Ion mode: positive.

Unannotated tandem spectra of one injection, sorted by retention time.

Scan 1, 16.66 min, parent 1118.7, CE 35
[1054.3, 13]; [1008.8, 91]; [986.6, 40]; [934.3, 100]

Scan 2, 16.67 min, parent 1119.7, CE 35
[1076.0, 100]; [962.7, 59]; [948.5, 75]; [915.0, 25]; [877.6, 79]; [521.5, 48]

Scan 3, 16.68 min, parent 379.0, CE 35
[310.9, 100]; [310.0, 33]

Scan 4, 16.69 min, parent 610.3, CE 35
[578.3, 10]; [577.2, 22]; [449.2, 29]; [448.2, 96]; [436.1, 14]; [398.2, 29];
[397.2, 100]; [368.2, 11]; [365.2, 12]; [195.2, 14]

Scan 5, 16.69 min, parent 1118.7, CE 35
[1100.6, 19]; [1090.6, 33]; [1005.9, 100]; [794.5, 14]; [662.3, 16]

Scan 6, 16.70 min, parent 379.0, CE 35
[311.0, 100]; [310.2, 47]

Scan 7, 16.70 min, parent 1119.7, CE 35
[1100.7, 83]; [1069.2, 31]; [777.3, 84]; [700.1, 74]; [557.4, 100]

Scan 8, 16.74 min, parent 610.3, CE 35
[578.4, 9]; [577.3, 22]; [449.2, 31]; [448.2, 98]; [436.1, 16]; [398.3, 35];
[397.2, 100]; [368.1, 11]; [365.2, 12]; [195.1, 15]

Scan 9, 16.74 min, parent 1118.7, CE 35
[1086.9, 100]; [961.8, 99]

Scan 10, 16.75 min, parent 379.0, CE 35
[310.9, 100]; [310.0, 30]

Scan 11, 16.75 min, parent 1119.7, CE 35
[1059.2, 20]; [1034.1, 62]; [962.7, 100]; [836.1, 34]; [685.1, 51]; [619.2, 39];
[602.3, 14]

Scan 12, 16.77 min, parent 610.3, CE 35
[578.3, 10]; [577.3, 21]; [449.2, 28]; [448.2, 93]; [436.1, 14]; [398.3, 27];
[397.3, 100]; [368.2, 12]; [365.2, 11]; [195.1, 15]

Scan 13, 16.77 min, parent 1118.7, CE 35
[1100.3, 40]; [1087.0, 100]; [776.1, 73]

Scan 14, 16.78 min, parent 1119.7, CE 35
[1091.6, 100]; [1039.5, 42]; [1034.7, 73]; [1015.0, 99]; [991.3, 46]; [980.9, 39];
[504.7, 66]

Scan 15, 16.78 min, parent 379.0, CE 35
[311.0, 100]; [310.1, 43]

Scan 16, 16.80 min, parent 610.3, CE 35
[578.3, 9]; [577.3, 22]; [449.2, 22]; [448.2, 96]; [436.1, 14]; [398.4, 23];
[397.3, 100]; [368.2, 11]; [365.2, 12]; [195.1, 15]

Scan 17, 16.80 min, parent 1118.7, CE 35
[962.6, 68]; [907.6, 21]; [890.6, 100]; [760.6, 13]; [671.1, 16]; [648.4, 26]

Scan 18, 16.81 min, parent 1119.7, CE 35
[1095.0, 61]; [922.1, 85]; [671.4, 100]; [551.4, 87]

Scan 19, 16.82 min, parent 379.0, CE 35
[310.9, 100]; [309.9, 29]

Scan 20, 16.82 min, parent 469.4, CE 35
[460.9, 29]; [459.6, 38]; [450.9, 100]; [415.0, 14]; [411.8, 48]; [340.7, 17];
[338.1, 50]; [325.1, 22]; [314.2, 15]; [269.2, 30]

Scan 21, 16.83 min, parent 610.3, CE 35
[578.3, 10]; [577.3, 23]; [449.3, 26]; [448.2, 98]; [436.1, 14]; [398.3, 30];
[397.3, 100]; [368.2, 12]; [365.2, 12]; [195.1, 16]

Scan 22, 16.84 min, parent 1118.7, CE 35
[1076.3, 100]; [766.7, 9]; [671.5, 32]; [433.0, 9]

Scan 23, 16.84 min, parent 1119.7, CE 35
[1088.2, 7]; [1076.6, 55]; [1071.1, 16]; [1053.5, 46]; [989.3, 43]; [957.2, 17];
[834.5, 15]; [704.2, 28]; [671.4, 85]; [509.4, 100]

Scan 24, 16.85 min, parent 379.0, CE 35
[311.0, 100]; [310.0, 31]

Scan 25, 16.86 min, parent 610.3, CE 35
[577.4, 26]; [449.3, 21]; [448.3, 98]; [436.1, 14]; [398.3, 24]; [397.3, 100];
[368.2, 12]; [365.3, 13]; [236.2, 8]; [195.1, 15]

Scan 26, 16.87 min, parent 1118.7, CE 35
[1095.1, 100]; [1091.4, 14]; [1006.1, 14]; [906.2, 17]; [682.3, 7]; [671.1, 75];
[667.6, 16]; [509.6, 9]

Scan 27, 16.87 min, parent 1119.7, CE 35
[918.2, 47]; [509.2, 100]

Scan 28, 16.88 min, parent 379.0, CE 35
[311.0, 100]; [310.0, 30]

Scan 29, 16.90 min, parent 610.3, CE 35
[578.4, 10]; [577.3, 21]; [449.3, 26]; [448.2, 98]; [436.2, 14]; [398.2, 28];
[397.2, 100]; [368.2, 11]; [365.2, 11]; [195.1, 14]

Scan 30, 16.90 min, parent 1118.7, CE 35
[1005.8, 100]; [313.2, 30]

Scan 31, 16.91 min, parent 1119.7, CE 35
[1075.8, 35]; [958.4, 33]; [776.6, 100]; [765.8, 81]; [671.0, 41]; [606.7, 48]

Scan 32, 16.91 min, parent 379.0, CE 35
[311.0, 100]; [310.0, 29]

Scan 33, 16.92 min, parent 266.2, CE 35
[251.1, 10]; [249.1, 10]; [248.1, 24]; [239.0, 7]; [238.0, 98]; [207.1, 100];
[202.1, 46]; [174.2, 5]; [167.1, 12]; [166.0, 11]

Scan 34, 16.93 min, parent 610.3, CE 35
[578.3, 8]; [577.3, 21]; [449.2, 23]; [448.2, 94]; [436.2, 14]; [398.2, 24];
[397.2, 100]; [368.2, 11]; [365.2, 12]; [195.1, 14]

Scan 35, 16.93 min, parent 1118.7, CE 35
[800.4, 59]; [613.4, 100]; [487.3, 27]

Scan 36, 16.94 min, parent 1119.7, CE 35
[1091.3, 90]; [890.7, 19]; [776.6, 100]; [659.5, 86]; [388.0, 45]; [324.1, 68]

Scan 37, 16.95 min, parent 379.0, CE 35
[310.9, 100]; [310.0, 31]

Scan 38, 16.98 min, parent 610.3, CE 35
[578.3, 10]; [577.3, 20]; [449.3, 27]; [448.2, 92]; [436.2, 13]; [398.3, 28];
[397.2, 100]; [368.2, 11]; [365.2, 11]; [195.1, 14]

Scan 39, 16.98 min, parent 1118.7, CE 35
[837.4, 63]; [825.6, 100]

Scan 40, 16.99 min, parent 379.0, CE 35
[311.0, 100]; [310.0, 28]

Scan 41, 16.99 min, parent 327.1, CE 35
[309.0, 16]; [284.1, 17]; [283.0, 9]; [270.2, 23]; [269.2, 9]; [250.9, 45];
[233.2, 4]; [175.1, 5]; [165.2, 100]; [147.1, 52]

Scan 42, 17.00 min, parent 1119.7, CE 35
[1120.0, 27]; [1096.3, 81]; [1054.1, 19]; [844.1, 51]; [826.1, 45]; [764.5, 100];
[729.3, 99]; [668.7, 24]; [582.5, 40]; [493.7, 52]

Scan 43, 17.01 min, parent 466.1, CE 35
[454.4, 7]; [448.9, 15]; [448.1, 18]; [442.2, 6]; [434.1, 9]; [424.9, 13];
[422.3, 7]; [368.9, 100]; [340.1, 9]; [207.1, 15]

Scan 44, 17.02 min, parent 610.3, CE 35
[578.3, 11]; [577.3, 20]; [449.3, 31]; [448.2, 100]; [436.1, 14]; [398.2, 34];
[397.2, 92]; [368.2, 10]; [365.2, 12]; [195.1, 15]

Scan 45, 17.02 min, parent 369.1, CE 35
[207.1, 100]; [130.2, 4]

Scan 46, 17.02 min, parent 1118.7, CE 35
[920.0, 100]; [761.0, 48]

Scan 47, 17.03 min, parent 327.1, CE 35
[309.2, 19]; [284.1, 21]; [283.0, 26]; [270.2, 19]; [269.2, 9]; [251.0, 63];
[233.1, 13]; [175.0, 9]; [165.1, 100]; [147.1, 41]

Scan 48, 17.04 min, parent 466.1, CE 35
[449.1, 20]; [448.1, 40]; [434.0, 46]; [424.8, 10]; [388.9, 8]; [368.9, 100];
[337.3, 8]; [315.1, 6]; [308.3, 16]; [287.3, 8]

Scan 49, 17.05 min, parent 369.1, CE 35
[207.1, 100]; [174.0, 3]; [130.1, 4]

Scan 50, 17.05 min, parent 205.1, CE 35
[188.1, 100]

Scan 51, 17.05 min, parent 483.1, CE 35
[471.1, 12]; [465.3, 100]; [442.0, 14]; [352.3, 14]; [330.3, 12]; [324.3, 11];
[321.3, 12]; [286.1, 10]; [227.0, 11]; [173.3, 22]

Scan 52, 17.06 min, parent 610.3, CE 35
[578.4, 9]; [577.3, 25]; [449.2, 25]; [448.2, 99]; [436.2, 13]; [398.3, 25];
[397.3, 100]; [368.2, 11]; [365.2, 11]; [195.1, 18]

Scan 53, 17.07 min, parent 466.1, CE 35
[448.7, 16]; [434.3, 9]; [424.1, 5]; [408.9, 5]; [390.3, 4]; [368.9, 100];
[334.0, 4]; [303.8, 11]; [223.2, 4]; [207.2, 9]

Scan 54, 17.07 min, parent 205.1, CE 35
[188.1, 100]

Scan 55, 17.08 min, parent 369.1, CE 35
[207.1, 100]; [130.2, 4]

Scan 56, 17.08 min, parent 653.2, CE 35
[607.4, 100]; [572.7, 34]; [540.4, 9]; [487.3, 12]; [440.3, 22]; [432.6, 12];
[409.4, 9]; [391.0, 14]; [368.7, 19]; [206.9, 8]

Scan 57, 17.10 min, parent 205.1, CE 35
[188.1, 100]

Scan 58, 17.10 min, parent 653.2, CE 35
[636.4, 34]; [621.4, 19]; [607.3, 86]; [572.5, 100]; [490.9, 9]; [449.1, 12];
[413.2, 16]; [411.1, 6]; [408.4, 15]; [369.2, 11]

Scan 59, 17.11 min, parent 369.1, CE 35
[207.1, 100]; [130.2, 5]

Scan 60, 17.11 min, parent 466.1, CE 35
[448.8, 19]; [434.2, 7]; [417.2, 4]; [368.8, 100]; [207.1, 14]

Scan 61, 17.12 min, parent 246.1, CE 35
[228.1, 15]; [218.0, 22]; [210.2, 8]; [209.3, 7]; [208.1, 7]; [205.0, 10];
[204.1, 100]; [202.2, 6]; [200.2, 45]; [180.0, 13]

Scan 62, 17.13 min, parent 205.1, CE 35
[188.0, 100]

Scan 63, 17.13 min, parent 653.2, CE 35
[615.3, 11]; [607.6, 27]; [572.9, 100]; [497.3, 12]; [460.3, 23]; [448.3, 20];
[436.5, 20]; [351.3, 25]; [221.4, 8]; [205.2, 20]

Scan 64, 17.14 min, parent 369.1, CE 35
[207.1, 100]; [130.2, 5]

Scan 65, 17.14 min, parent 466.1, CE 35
[448.7, 9]; [434.0, 5]; [368.8, 100]; [303.5, 5]; [207.0, 9]

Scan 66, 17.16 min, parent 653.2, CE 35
[621.3, 51]; [607.1, 100]; [487.3, 82]; [465.3, 44]; [413.0, 25]; [412.1, 20];
[398.5, 26]; [377.8, 41]; [369.0, 79]; [192.0, 88]

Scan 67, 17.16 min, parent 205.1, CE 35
[188.1, 100]

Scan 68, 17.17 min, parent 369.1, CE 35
[207.1, 100]; [130.2, 5]

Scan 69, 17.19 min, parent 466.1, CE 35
[448.8, 21]; [434.1, 10]; [389.8, 7]; [369.0, 100]; [368.4, 36]; [303.5, 8];
[223.6, 4]; [207.0, 21]

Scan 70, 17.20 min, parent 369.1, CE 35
[207.1, 100]; [130.2, 4]

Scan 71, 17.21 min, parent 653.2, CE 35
[635.7, 16]; [625.6, 17]; [624.1, 19]; [620.4, 14]; [609.3, 19]; [607.2, 100];
[439.9, 41]; [408.0, 14]; [205.3, 16]; [188.0, 12]

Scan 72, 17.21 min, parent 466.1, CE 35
[449.1, 10]; [448.4, 7]; [390.0, 4]; [368.9, 100]; [303.5, 3]; [207.0, 19]

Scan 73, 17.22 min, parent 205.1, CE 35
[188.1, 100]

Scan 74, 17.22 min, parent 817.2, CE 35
[800.1, 36]; [748.2, 93]; [743.3, 86]; [686.8, 100]; [672.7, 22]; [657.9, 58];
[651.4, 33]; [569.1, 30]; [492.2, 25]; [385.3, 29]

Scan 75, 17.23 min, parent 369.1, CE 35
[207.2, 100]; [130.2, 4]

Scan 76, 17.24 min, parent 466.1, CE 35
[448.7, 20]; [369.0, 100]; [368.4, 13]; [207.2, 14]

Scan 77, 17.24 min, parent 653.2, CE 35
[635.3, 7]; [621.5, 14]; [607.3, 100]; [572.7, 10]; [487.3, 6]; [440.2, 9];
[431.4, 8]; [369.1, 11]; [318.9, 7]; [290.2, 8]

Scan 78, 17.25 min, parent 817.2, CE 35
[799.3, 25]; [794.7, 27]; [771.5, 27]; [743.4, 100]; [686.9, 84]; [678.8, 38];
[677.8, 39]; [672.9, 23]; [549.2, 29]; [543.2, 28]

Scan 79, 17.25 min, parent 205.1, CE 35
[188.1, 100]

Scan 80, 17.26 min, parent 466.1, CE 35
[449.0, 22]; [448.2, 8]; [390.1, 4]; [369.0, 100]; [368.3, 18]; [344.9, 4];
[303.8, 8]; [207.0, 17]

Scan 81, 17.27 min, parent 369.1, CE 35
[207.1, 100]; [130.1, 4]

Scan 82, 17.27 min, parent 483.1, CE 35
[465.3, 90]; [464.3, 28]; [438.0, 41]; [321.1, 100]; [320.2, 49]; [302.8, 20];
[282.9, 18]; [277.3, 21]; [247.4, 17]; [188.0, 22]

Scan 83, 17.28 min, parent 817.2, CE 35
[794.6, 29]; [786.9, 66]; [743.2, 100]; [742.6, 83]; [729.5, 39]; [721.4, 46];
[686.2, 45]; [678.4, 59]; [507.3, 34]; [483.1, 46]

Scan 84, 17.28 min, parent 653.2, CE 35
[635.5, 12]; [620.4, 15]; [607.8, 7]; [607.1, 100]; [572.7, 11]; [497.2, 7];
[491.2, 27]; [487.0, 12]; [413.2, 15]; [282.9, 8]

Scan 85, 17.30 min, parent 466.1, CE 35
[457.8, 3]; [449.1, 9]; [448.2, 23]; [390.0, 4]; [368.9, 100]; [368.1, 6];
[344.9, 12]; [332.2, 3]; [303.4, 4]; [207.2, 11]

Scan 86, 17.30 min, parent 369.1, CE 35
[207.0, 100]; [130.1, 5]

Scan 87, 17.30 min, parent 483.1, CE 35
[467.3, 11]; [465.4, 100]; [464.3, 21]; [448.8, 23]; [417.1, 14]; [383.4, 17];
[321.2, 61]; [320.0, 15]; [205.0, 11]; [146.9, 10]

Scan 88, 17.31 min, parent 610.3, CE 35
[578.3, 7]; [577.3, 23]; [449.2, 23]; [448.2, 92]; [436.2, 12]; [398.3, 26];
[397.2, 100]; [368.2, 10]; [365.3, 12]; [195.1, 14]

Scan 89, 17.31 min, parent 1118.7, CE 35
[1076.0, 78]; [1008.7, 18]; [971.3, 59]; [667.6, 100]; [504.4, 77]

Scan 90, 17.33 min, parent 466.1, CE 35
[448.9, 13]; [448.1, 18]; [430.4, 10]; [405.9, 11]; [402.0, 10]; [369.0, 100];
[368.4, 44]; [345.0, 44]; [303.5, 7]; [207.1, 22]

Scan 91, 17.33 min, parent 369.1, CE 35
[207.1, 100]; [130.2, 4]

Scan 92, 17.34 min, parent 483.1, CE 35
[474.5, 20]; [466.0, 61]; [465.3, 87]; [464.7, 59]; [459.3, 55]; [442.2, 23];
[432.3, 16]; [402.1, 13]; [321.1, 100]; [320.1, 72]

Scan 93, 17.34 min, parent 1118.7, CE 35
[1005.7, 100]; [787.9, 58]; [680.9, 24]; [340.0, 14]

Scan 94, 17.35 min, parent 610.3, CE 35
[578.3, 13]; [577.3, 20]; [449.2, 34]; [448.2, 95]; [436.1, 16]; [398.3, 36];
[397.2, 100]; [368.2, 10]; [365.2, 13]; [195.1, 16]

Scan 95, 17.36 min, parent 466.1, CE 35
[449.1, 7]; [448.3, 38]; [447.1, 14]; [420.5, 9]; [368.9, 100]; [345.1, 49];
[327.0, 13]; [224.0, 6]; [223.3, 9]; [207.2, 17]

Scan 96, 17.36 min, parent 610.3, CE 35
[578.3, 9]; [577.2, 23]; [449.2, 28]; [448.2, 98]; [436.1, 14]; [398.2, 32];
[397.2, 100]; [368.2, 10]; [365.2, 11]; [195.1, 15]

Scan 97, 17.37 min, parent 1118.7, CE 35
[969.2, 100]; [956.6, 35]; [695.4, 32]

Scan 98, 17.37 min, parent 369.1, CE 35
[351.3, 6]; [333.0, 4]; [327.3, 11]; [310.2, 7]; [249.2, 6]; [207.1, 100];
[174.2, 4]; [130.3, 3]

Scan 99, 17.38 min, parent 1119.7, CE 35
[1101.5, 11]; [1017.8, 100]; [878.2, 20]; [660.3, 97]; [398.5, 32]

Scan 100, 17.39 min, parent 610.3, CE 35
[578.4, 10]; [577.3, 25]; [449.3, 26]; [448.2, 94]; [436.2, 16]; [398.3, 27];
[397.3, 100]; [368.2, 11]; [365.2, 10]; [195.1, 16]

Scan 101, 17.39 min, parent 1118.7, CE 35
[957.0, 100]

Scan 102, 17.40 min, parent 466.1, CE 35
[451.7, 7]; [448.5, 22]; [413.4, 6]; [395.2, 6]; [375.9, 7]; [368.8, 100];
[345.8, 6]; [344.9, 26]; [337.6, 6]; [207.0, 10]

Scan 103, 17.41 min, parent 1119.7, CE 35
[1092.5, 100]; [673.4, 66]

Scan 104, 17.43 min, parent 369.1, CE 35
[351.1, 4]; [341.2, 5]; [328.6, 8]; [327.3, 15]; [315.5, 3]; [249.0, 7];
[207.1, 100]; [191.3, 5]; [183.1, 3]; [129.9, 4]

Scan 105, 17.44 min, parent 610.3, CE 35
[578.3, 12]; [577.3, 21]; [449.3, 35]; [448.2, 100]; [436.1, 14]; [398.3, 37];
[397.2, 98]; [368.2, 12]; [365.2, 11]; [195.1, 16]

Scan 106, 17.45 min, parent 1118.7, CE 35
[1101.1, 100]; [997.3, 96]; [817.0, 92]

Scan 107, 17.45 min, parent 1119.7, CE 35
[1051.5, 31]; [889.9, 46]; [588.4, 100]

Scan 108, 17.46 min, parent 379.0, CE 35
[311.0, 100]; [310.0, 41]

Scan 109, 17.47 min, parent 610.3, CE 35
[578.3, 10]; [577.3, 21]; [449.2, 35]; [448.2, 96]; [436.2, 13]; [398.4, 38];
[397.3, 100]; [368.2, 12]; [365.3, 12]; [195.1, 15]

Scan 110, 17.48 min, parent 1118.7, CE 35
[1060.7, 100]; [1054.8, 18]; [650.5, 10]; [486.3, 31]

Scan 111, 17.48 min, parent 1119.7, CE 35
[1104.0, 100]; [1073.5, 28]; [962.9, 37]; [895.0, 50]; [525.5, 40]; [511.0, 52];
[441.2, 12]

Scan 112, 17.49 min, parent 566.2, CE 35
[548.3, 55]; [531.0, 35]; [486.3, 62]; [485.5, 39]; [417.3, 23]; [386.7, 29];
[385.2, 33]; [324.8, 25]; [225.1, 100]; [207.2, 31]

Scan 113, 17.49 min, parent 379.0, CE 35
[311.0, 100]; [310.0, 30]

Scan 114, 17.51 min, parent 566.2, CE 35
[553.9, 18]; [548.8, 31]; [530.6, 25]; [486.3, 88]; [468.4, 23]; [426.6, 18];
[386.2, 19]; [325.0, 22]; [225.1, 100]; [206.9, 26]

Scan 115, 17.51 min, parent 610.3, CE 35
[577.3, 21]; [449.3, 24]; [448.2, 96]; [436.1, 14]; [398.4, 23]; [397.3, 100];
[368.2, 9]; [365.2, 12]; [236.1, 8]; [195.1, 13]

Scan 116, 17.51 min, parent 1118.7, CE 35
[451.3, 100]

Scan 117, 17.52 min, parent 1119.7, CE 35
[829.3, 97]; [775.8, 100]

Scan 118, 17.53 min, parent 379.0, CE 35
[311.0, 100]; [310.0, 32]
